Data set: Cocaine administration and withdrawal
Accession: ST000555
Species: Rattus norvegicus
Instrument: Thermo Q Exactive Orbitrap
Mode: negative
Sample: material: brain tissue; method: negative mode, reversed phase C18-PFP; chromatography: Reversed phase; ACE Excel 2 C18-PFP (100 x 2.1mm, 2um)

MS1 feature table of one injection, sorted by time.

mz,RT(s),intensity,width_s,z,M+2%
823.5,361,1.7e4,5,-,-
692.4,361,1.5e4,5,-,-
688.6,361,1.5e4,12,-,-
799.8,361,1.5e4,4,1,-
909.3,361,1.3e4,4,-,-
975.5,361,1.2e4,2,-,-
922.5,361,1.1e4,5,-,-
926.2,361,9.9e3,2,-,-
605.7,361,9.7e3,7,-,-
474.6,361,9.6e3,13,-,-
947.6,361,9.4e3,3,-,-
928.6,361,9.4e3,2,-,-
987.5,361,8.9e3,5,-,-
381.3,361,8.1e3,6,-,-
435.3,361,7.6e3,5,-,-
789.6,361,2.6e4,4,-,-
311.4,361,2.0e4,3,-,-
911.3,361,1.6e4,4,-,-
631.6,361,1.4e4,5,-,-
687.3,361,1.2e4,11,-,-
866.9,361,1.1e4,5,-,-
985.2,361,8.2e3,1,-,-
771.6,361,7.5e3,3,-,-
814.8,361,7.5e3,6,-,-
699.7,361,7.3e3,12,-,-
677.7,361,6.4e3,10,-,-
729.9,362,1.9e4,8,-,-
980.2,362,1.7e4,6,-,-
913.3,362,1.6e4,3,-,-
393.5,362,1.6e4,7,-,-
821.5,362,1.6e4,8,-,-
666.7,362,1.4e4,3,-,-
910.9,362,1.3e4,5,-,-
791.6,362,1.1e4,3,-,-
370.9,362,1.0e4,2,-,-
787.7,362,9.0e3,6,-,-
952.0,362,9.0e3,3,-,-
935.4,362,8.9e3,5,1,-
604.0,362,7.9e3,2,-,-
829.0,362,7.8e3,5,-,-
711.4,362,6.1e3,3,-,-
437.4,362,6.0e3,2,-,-
933.1,362,2.1e4,6,-,-
451.5,362,2.0e4,6,-,-
428.8,362,1.2e4,3,-,-
866.3,362,1.1e4,2,-,-
425.3,362,9.4e3,2,-,-
694.5,362,9.3e3,2,-,-
400.0,362,7.8e3,4,-,-
772.8,362,7.3e3,3,-,-
567.5,362,6.6e3,2,-,-
903.4,362,2.1e4,5,-,-
954.9,362,2.1e4,8,-,-
908.2,362,1.8e4,5,-,-
676.5,362,1.0e4,9,-,-
852.3,362,1.0e4,6,-,-
785.1,362,9.6e3,8,-,-
992.4,362,8.2e3,2,-,-
538.7,362,7.0e3,3,-,-
681.6,362,6.7e3,4,-,-
805.0,362,6.5e3,7,-,-
990.3,362,5.9e3,7,-,-
704.3,362,5.7e3,3,-,-
825.6,363,2.4e4,13,-,-
897.2,363,1.5e4,7,-,-
921.0,363,1.3e4,12,-,-
364.5,363,1.2e4,3,-,-
700.6,363,1.1e4,3,-,-
796.8,363,1.1e4,6,-,-
841.4,363,1.1e4,6,-,-
867.9,363,9.4e3,2,-,-
692.9,363,8.7e3,5,-,-
651.6,363,7.9e3,3,-,-
312.4,363,6.5e3,2,-,-
325.3,363,2.7e4,3,1,-
519.5,363,2.3e4,14,-,-
630.7,363,2.2e4,7,-,-
924.2,363,2.1e4,6,-,-
660.7,363,2.0e4,9,-,-
811.6,363,1.8e4,6,-,-
928.2,363,1.5e4,3,-,-
941.2,363,1.2e4,15,-,-
185.0,363,1.2e4,6,-,-
971.4,363,1.1e4,7,-,-
183.0,363,7.8e3,4,-,-
654.6,363,7.1e3,1,-,-
712.6,363,6.7e3,10,1,-
723.5,363,6.1e3,8,-,-
308.5,363,5.8e3,9,-,-
979.2,364,1.8e4,4,-,-
883.9,364,1.7e4,4,-,-
915.4,364,1.5e4,3,-,-
225.2,364,9.1e3,3,-,-
993.5,364,8.9e3,4,-,-
991.5,364,7.9e3,3,-,-
393.9,364,1.7e4,2,-,-
352.6,364,1.5e4,2,-,-
881.4,364,1.2e4,4,-,-
327.3,364,1.0e4,3,-,-
675.8,364,9.2e3,3,-,-
